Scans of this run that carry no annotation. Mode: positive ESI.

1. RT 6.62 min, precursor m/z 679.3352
masses: [133.071,177.092,102.057,144.059,146.078,124.067,221.112,166.071,155.081,265.131,188.081,232.100,134.075,393.167]
heights: [1000,526,452,338,313,307,204,204,158,134,127,119,115,96]

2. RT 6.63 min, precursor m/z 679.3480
masses: [133.074,177.096,146.080,102.059,166.075,124.069,144.064,188.087,155.085,210.096,221.118,160.030,284.110,117.082]
heights: [1000,684,462,434,303,285,273,192,189,184,184,121,121,120]

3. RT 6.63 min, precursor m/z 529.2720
masses: [133.074,102.059,177.095,124.070,146.081,196.068,152.046,137.052,144.062,168.093,174.055,218.078,178.101,155.085]
heights: [1000,654,542,471,283,147,146,137,133,132,129,117,115,113]

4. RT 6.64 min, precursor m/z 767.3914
masses: [133.074,177.096,102.059,124.069,146.080,144.063,221.116,166.075,155.085,168.092,188.085,113.050,210.096,199.105]
heights: [1000,566,398,368,360,199,188,177,167,148,121,82,80,80]

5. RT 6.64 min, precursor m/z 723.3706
masses: [133.074,177.095,124.069,102.059,146.081,221.117,144.063,166.074,131.057,199.102,210.095,188.085,155.085,168.090]
heights: [1000,652,575,447,355,301,284,264,159,147,142,132,119,116]

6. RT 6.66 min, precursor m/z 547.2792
masses: [133.073,177.096,102.059,124.069,146.080,144.062,221.116,155.084,137.049,481.220,196.067,111.063,168.091,131.053]
heights: [1000,785,601,474,393,185,144,138,124,122,118,100,92,89]

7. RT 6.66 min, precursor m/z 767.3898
masses: [133.074,177.096,124.070,166.072,146.080,102.059,221.114,144.063,188.085,210.096,168.091,131.055,175.076,155.084]
heights: [1000,777,455,372,289,266,221,196,173,142,124,117,114,105]

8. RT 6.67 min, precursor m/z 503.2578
masses: [133.073,177.095,124.069,102.059,146.080,152.045,196.070,174.056,139.040,277.069,144.062,221.115,137.051,359.144]
heights: [1000,729,432,361,327,243,201,198,162,134,134,133,128,127]

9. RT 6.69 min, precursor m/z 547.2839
masses: [133.075,102.059,124.070,177.097,146.081,144.064,221.118,137.053,166.076,138.020,481.220,155.084,117.082,168.093]
heights: [1000,599,496,496,367,194,114,105,103,100,99,95,94,88]

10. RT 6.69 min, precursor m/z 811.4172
masses: [133.074,177.097,124.070,146.081,102.059,144.065,166.076,221.118,188.085,168.092,175.077,210.097,117.081,155.085]
heights: [1000,839,375,354,344,335,295,253,208,170,163,143,113,111]

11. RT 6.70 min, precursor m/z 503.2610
masses: [102.059,177.096,133.075,124.070,218.078,233.046,277.073,251.061,146.082,175.081,174.060,137.052,182.042,221.118]
heights: [1000,858,852,526,310,293,289,268,249,232,231,230,212,207]

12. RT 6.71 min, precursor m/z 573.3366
masses: [133.084,177.109,102.067,124.079,144.075,146.090,155.098,168.105,221.133,166.087,152.058,481.255,175.091,137.060]
heights: [1000,668,658,498,313,184,182,122,122,111,108,98,97,93]

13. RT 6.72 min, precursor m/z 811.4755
masses: [133.084,177.109,124.079,102.067,166.086,146.091,144.075,155.097,221.135,188.100,210.115,232.123,168.105,178.112]
heights: [1000,810,634,490,470,449,403,388,337,324,209,183,170,163]

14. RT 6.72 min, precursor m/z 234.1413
masses: [157.063,185.054,128.060,145.025,177.050,149.061,202.057,129.069,162.034,174.065,155.058,115.053,170.953,158.067]
heights: [1000,496,332,332,306,271,238,213,192,163,161,157,151,149]

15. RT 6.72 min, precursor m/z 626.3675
masses: [133.084,177.109,124.079,102.067,144.074,146.091,166.086,221.134,155.096,188.099,168.104,175.091,525.280,481.251]
heights: [1000,636,527,459,338,317,269,190,176,110,101,85,80,78]

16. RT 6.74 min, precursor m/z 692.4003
masses: [133.083,177.108,124.078,146.091,102.067,144.074,166.086,155.096,210.110,188.098,221.133,190.116,232.126,131.067]
heights: [1000,680,435,353,327,318,242,164,147,138,124,97,91,88]

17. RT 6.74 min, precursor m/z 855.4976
masses: [133.083,102.066,177.109,124.078,166.087,144.075,221.130,155.097,146.092,199.120,210.112,218.098,188.101,178.106]
heights: [1000,564,512,330,298,270,232,186,165,135,122,113,106,93]

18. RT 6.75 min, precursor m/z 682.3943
masses: [133.084,177.108,146.091,124.079,102.065,144.074,166.086,188.099,155.095,210.110,168.103,221.133,175.093,657.354]
heights: [1000,586,421,354,348,308,218,176,172,134,128,125,89,83]

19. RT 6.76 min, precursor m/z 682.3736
masses: [133.080,177.103,124.075,102.063,166.081,146.087,144.069,188.096,221.127,168.097,437.214,265.150,243.107,117.085]
heights: [1000,867,594,528,375,357,329,217,193,179,154,128,125,120]

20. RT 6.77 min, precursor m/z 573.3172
masses: [133.079,177.102,102.063,124.075,146.086,144.070,221.127,166.081,168.097,155.092,196.076,131.060,199.084,174.062]
heights: [1000,566,513,434,336,298,202,194,167,143,138,128,122,119]

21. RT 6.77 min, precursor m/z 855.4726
masses: [133.079,177.105,166.080,102.064,188.094,146.088,155.091,168.096,144.074,175.088,221.122,124.071,232.109,131.064]
heights: [1000,840,579,517,517,494,463,443,435,435,350,310,306,277]

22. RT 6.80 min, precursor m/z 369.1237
masses: [177.050,145.025,161.056,117.031,178.055,149.056,253.078,151.073,132.008,285.101,146.030,136.051,137.057,179.053]
heights: [1000,648,167,120,97,88,86,73,72,71,58,55,49,38]

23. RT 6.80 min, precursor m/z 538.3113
masses: [133.084,102.065,177.107,124.079,144.074,277.090,233.065,196.081,117.090,168.103,437.228,126.040,146.091,190.119]
heights: [1000,860,504,365,316,256,234,216,207,207,203,200,198,185]

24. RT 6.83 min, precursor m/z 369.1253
masses: [177.051,145.026,117.032,149.058,178.054,161.057,146.030,285.103,253.080,308.162,132.011,151.075,137.059,162.027]
heights: [1000,764,185,171,108,106,101,93,91,54,39,38,38,35]

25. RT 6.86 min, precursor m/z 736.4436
masses: [133.085,144.079,177.110,221.136,102.068,235.791,175.097,210.118,233.074,188.105,219.117,143.067,199.127,134.091]
heights: [1000,868,753,502,430,315,299,295,285,281,267,259,257,253]

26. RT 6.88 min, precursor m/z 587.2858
masses: [299.139,587.286,133.086,177.111,102.070,146.093,144.077,124.082,166.093,300.142,177.056,190.120,331.165,301.160]
heights: [1000,899,477,464,425,371,307,255,235,184,170,148,147,142]

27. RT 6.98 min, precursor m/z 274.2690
masses: [274.271,201.051,256.261,135.043,143.044,257.253,225.047,211.975,153.013,183.873,272.113,151.013,115.054,191.066]
heights: [1000,401,385,252,141,139,119,117,111,109,105,102,99,99]

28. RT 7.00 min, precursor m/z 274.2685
masses: [274.268,256.258,106.084,257.261,102.089,230.242,115.053,212.231,234.023,135.043,103.053,170.954,231.248,206.977]
heights: [1000,213,97,74,63,50,48,46,33,32,31,29,29,26]

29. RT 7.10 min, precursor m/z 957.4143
masses: [691.258,692.261,541.195,957.413,559.202,814.332,707.252,532.214,285.104,133.085,435.114,124.079,692.329,102.064]
heights: [1000,393,289,259,237,227,215,201,174,164,159,149,147,142]

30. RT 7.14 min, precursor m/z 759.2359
masses: [391.111,392.115,133.085,177.050,146.089,111.070,155.100,102.067,134.091,404.131,393.123,303.159,144.079,243.068]
heights: [1000,263,179,53,50,45,45,42,42,40,38,37,36,33]

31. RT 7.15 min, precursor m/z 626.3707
masses: [133.085,177.111,146.093,102.068,124.079,144.077,613.326,166.087,177.053,134.092,221.137,210.114,624.038,168.105]
heights: [1000,886,434,422,412,313,299,295,293,270,247,245,223,222]

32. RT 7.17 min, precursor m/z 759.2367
masses: [391.112,392.116,133.086,188.103,393.122,146.094,144.077,102.068,177.112,157.085,177.052,164.092,204.072,166.089]
heights: [1000,291,142,109,97,88,80,75,72,52,52,46,46,42]

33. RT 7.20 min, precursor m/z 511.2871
masses: [366.210,218.156,363.233,511.287,367.211,133.088,147.083,177.053,219.161,318.232,364.234,202.126,121.067,394.205]
heights: [1000,730,584,249,215,199,191,162,155,145,138,134,129,103]

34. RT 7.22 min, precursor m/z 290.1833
masses: [177.060,145.034,140.112,117.038,137.065,149.066,178.064,122.101,290.182,146.035,134.041,162.035,141.111,138.069]
heights: [1000,870,448,409,220,211,181,168,129,98,66,60,58,57]

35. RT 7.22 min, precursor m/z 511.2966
masses: [366.216,218.161,367.220,511.299,317.235,121.072,202.128,147.086,363.240,177.063,145.033,147.045,364.245,102.073]
heights: [1000,578,462,286,272,270,251,247,210,207,190,174,170,151]

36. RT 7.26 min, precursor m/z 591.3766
masses: [133.092,124.084,102.071,146.100,177.118,166.095,134.094,430.209,177.058,159.106,282.153,233.077,175.100,147.085]
heights: [1000,607,508,398,373,351,338,333,224,212,206,201,198,187]

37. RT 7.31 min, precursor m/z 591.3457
masses: [133.084,177.110,124.078,102.067,146.091,144.073,188.094,152.053,166.085,174.072,180.097,171.085,233.072,113.060]
heights: [1000,581,495,461,435,188,168,161,161,145,134,134,131,121]

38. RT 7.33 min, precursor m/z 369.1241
masses: [177.050,145.025,117.031,178.054,161.057,285.104,253.080,146.031,149.056,225.086,137.057,151.072,175.072,136.051]
heights: [1000,853,203,144,127,119,95,91,84,70,60,48,46,35]

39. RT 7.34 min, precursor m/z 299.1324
masses: [107.047,133.060,147.078,165.163,225.098,105.069,299.131,161.091,189.160,145.066,173.100,256.253,146.072,172.094]
heights: [1000,722,300,264,235,227,217,211,199,197,189,182,181,177]

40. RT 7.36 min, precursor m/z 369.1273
masses: [177.052,145.027,253.082,117.032,285.107,149.059,161.058,178.055,146.031,137.057,151.073,221.056,225.088,151.037]
heights: [1000,695,146,143,96,91,90,85,74,61,57,52,48,46]

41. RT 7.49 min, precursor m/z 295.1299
masses: [121.063,107.049,147.079,103.052,133.061,136.927,97.993,140.995,122.066,149.058,159.006,165.130,95.086,108.047]
heights: [1000,746,507,341,339,250,244,236,232,230,164,160,158,158]

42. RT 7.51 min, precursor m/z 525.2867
masses: [366.200,218.149,377.238,380.217,525.283,147.078,121.063,177.054,232.164,219.154,367.205,331.230,107.047,381.217]
heights: [1000,654,591,536,441,420,365,313,296,213,199,187,183,172]

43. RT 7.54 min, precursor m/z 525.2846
masses: [366.197,218.150,377.235,525.279,367.204,380.211,232.163,177.049,121.061,331.229,219.155,107.049,381.218,102.066]
heights: [1000,763,638,593,419,381,302,293,287,270,232,178,176,155]

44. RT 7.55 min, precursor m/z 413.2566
masses: [413.256,205.015,135.113,145.025,161.125,119.080,177.049,187.003,65.912,107.083,220.065,98.978,123.110,194.052]
heights: [1000,261,176,168,166,145,137,137,135,126,119,117,114,114]

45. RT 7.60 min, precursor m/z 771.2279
masses: [771.224,403.107,177.052,124.079,133.085,404.110,177.110,166.089,391.113,484.298,584.655,405.119,102.069,246.988]
heights: [1000,805,659,362,318,270,221,214,172,162,154,143,135,135]

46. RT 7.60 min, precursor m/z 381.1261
masses: [177.051,145.026,231.062,178.054,146.029,131.048,203.062,117.031,149.058,229.077,143.044,217.040,227.060,257.071]
heights: [1000,286,169,166,118,105,105,90,90,64,59,54,49,49]

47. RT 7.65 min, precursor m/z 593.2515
masses: [308.120,309.123,326.130,133.083,310.130,307.190,146.091,102.065,166.086,350.160,391.105,311.142,343.157,303.167]
heights: [1000,224,144,119,53,46,46,45,39,39,35,35,34,32]

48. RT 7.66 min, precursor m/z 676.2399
masses: [391.108,392.111,308.118,393.119,177.109,146.091,133.085,391.190,134.087,102.068,309.123,168.105,317.169,107.049]
heights: [1000,213,169,116,66,54,44,40,37,36,35,35,29,28]

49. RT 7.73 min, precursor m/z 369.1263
masses: [177.051,145.026,137.058,117.032,161.056,149.057,285.107,253.082,178.054,146.030,136.050,151.074,225.086,219.060]
heights: [1000,691,219,166,158,134,134,124,105,81,69,53,47,33]

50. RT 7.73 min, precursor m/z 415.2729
masses: [119.084,135.078,415.274,357.267,120.087,107.085,177.050,161.129,215.174,147.111,91.054,117.069,203.177,229.189]
heights: [1000,312,295,160,129,116,102,82,82,80,77,75,71,71]

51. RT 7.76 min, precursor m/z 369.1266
masses: [177.052,145.026,137.058,117.032,161.057,253.081,285.106,149.057,178.055,146.031,225.088,151.073,136.049,122.035]
heights: [1000,748,464,157,119,113,108,93,92,83,55,53,51,46]

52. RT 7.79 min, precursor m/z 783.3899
masses: [391.107,415.272,357.271,393.120,392.111,416.277,358.272,394.125,339.260,415.320,124.079,413.260,417.284,177.108]
heights: [1000,524,515,349,301,176,106,86,78,60,55,54,53,49]

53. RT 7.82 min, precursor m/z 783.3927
masses: [391.109,415.273,413.259,392.113,357.272,393.124,133.082,355.251,416.273,373.269,285.103,177.051,483.169,309.248]
heights: [1000,858,427,286,230,194,146,133,128,106,97,91,86,82]

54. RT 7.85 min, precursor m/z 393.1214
masses: [309.250,145.098,355.256,310.254,149.130,147.113,213.160,159.114,119.082,199.145,215.175,337.243,201.161,133.099]
heights: [1000,692,574,444,324,277,272,214,213,213,210,207,204,171]

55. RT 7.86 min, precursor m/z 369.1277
masses: [177.052,145.027,253.082,161.057,285.107,117.033,178.055,149.057,137.057,146.031,151.073,225.087,136.049,221.057]
heights: [1000,762,155,154,144,140,126,122,113,74,70,66,53,34]

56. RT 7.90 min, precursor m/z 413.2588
masses: [119.084,413.259,357.282,105.070,147.115,109.098,107.086,249.199,150.098,281.138,179.061,251.151,184.966,203.171]
heights: [1000,918,250,237,215,203,173,159,155,146,141,135,131,131]

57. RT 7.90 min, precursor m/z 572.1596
masses: [177.052,145.026,425.077,443.095,397.102,461.117,175.030,161.056,177.103,162.108,137.057,425.241,150.081,286.127]
heights: [1000,545,338,278,272,240,216,212,205,201,176,172,165,159]

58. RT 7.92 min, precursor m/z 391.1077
masses: [309.252,355.255,145.100,337.245,147.116,213.161,356.259,161.133,133.097,310.258,199.148,259.162,149.132,163.149]
heights: [1000,571,537,408,368,345,332,280,267,264,247,241,239,237]

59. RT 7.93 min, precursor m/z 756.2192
masses: [391.107,177.051,285.106,369.126,397.102,388.102,392.108,178.055,161.057,145.023,443.094,370.131,245.075,286.109]
heights: [1000,579,412,292,243,124,124,121,119,107,91,90,89,78]

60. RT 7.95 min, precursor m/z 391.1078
masses: [309.253,355.254,145.098,201.160,310.253,159.116,149.130,199.144,215.180,213.159,356.257,171.112,373.260,241.188]
heights: [1000,466,360,334,329,288,282,237,237,202,191,188,181,179]

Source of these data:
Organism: Homo sapiens
Acquired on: maXis
Study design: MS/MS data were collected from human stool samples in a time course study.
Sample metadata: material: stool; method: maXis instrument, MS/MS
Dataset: Human Stool Study from Human Stool
